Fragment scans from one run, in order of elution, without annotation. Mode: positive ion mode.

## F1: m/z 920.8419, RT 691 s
strong (>30%): 478.3884 920.8455 623.5765
medium (5-30%): 647.5787 366.2614 369.3534
weak (<5%): 412.2933 395.2628 367.3374 535.4915 478.2512

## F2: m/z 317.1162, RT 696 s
strong (>30%): 317.1198
medium (5-30%): 274.9792 257.0377 128.9637 59.0652
weak (<5%): 196.9254 128.9537 146.0977 102.1216 256.9608 62.9856 300.2611 299.2592 292.9784 151.0384 84.0805

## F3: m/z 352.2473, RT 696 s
strong (>30%): 74.0978
medium (5-30%): 352.2445 317.1165 317.1840
weak (<5%): 317.2067 115.0765 175.1343 87.0445 101.0590 292.9848 59.0509 88.1120 59.0576 173.1125 261.1666 335.2055 317.2409 335.2924

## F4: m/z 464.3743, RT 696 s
strong (>30%): 352.3576 74.0977 352.2438
medium (5-30%): 317.1143 464.3761 352.2735 317.1964 352.1921
weak (<5%): 317.1749 335.2236 203.1287 88.1126 352.2937 291.2283 149.0225 268.9438 292.9837 351.2296

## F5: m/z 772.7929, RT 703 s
strong (>30%): 367.2694 384.3341 302.1445 301.1422
medium (5-30%): 384.2958 383.3297 772.7847 755.7590 475.5267 175.1310 384.1418
weak (<5%): 184.0686 384.2255 233.1737 643.6351 384.2596 671.5901 413.2660

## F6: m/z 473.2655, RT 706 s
strong (>30%): 473.2655 59.0623
medium (5-30%): 413.2761 301.1410 88.1148 387.2719 386.6943 456.3180 412.9816 211.0043
weak (<5%): 194.0119 414.2834 226.9971 414.2561 413.2556 135.0059

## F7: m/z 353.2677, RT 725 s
strong (>30%): 353.2655 74.0980
medium (5-30%): 75.1012 266.9884
weak (<5%): 59.0626 172.1139 280.0909 127.0880 226.9953 270.1068 176.1335 270.9383 295.1808 224.1427 336.2148 270.1372 270.1764 336.1926

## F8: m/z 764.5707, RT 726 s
strong (>30%): 764.5737
medium (5-30%): 579.5363 353.2656 353.3600
weak (<5%): 102.1277 353.1685 663.4535 762.1557 353.1512 623.4959 519.4309 266.9822 413.2611 747.8530 270.1110 353.0938 352.9944 491.3914

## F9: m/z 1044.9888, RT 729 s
strong (>30%): 1044.9896
medium (5-30%): 470.3314 747.7219 745.7092 659.5990 687.6278
weak (<5%): 603.5328 453.3076 771.7173 575.5040 368.2639 743.7050 631.5674 351.2328 773.7303 577.5198 1027.9690 715.6576

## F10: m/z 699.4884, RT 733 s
strong (>30%): 699.4919
medium (5-30%): 601.5164 579.5356

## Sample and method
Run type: pooled QC
Method: QTOF positive mode
Title: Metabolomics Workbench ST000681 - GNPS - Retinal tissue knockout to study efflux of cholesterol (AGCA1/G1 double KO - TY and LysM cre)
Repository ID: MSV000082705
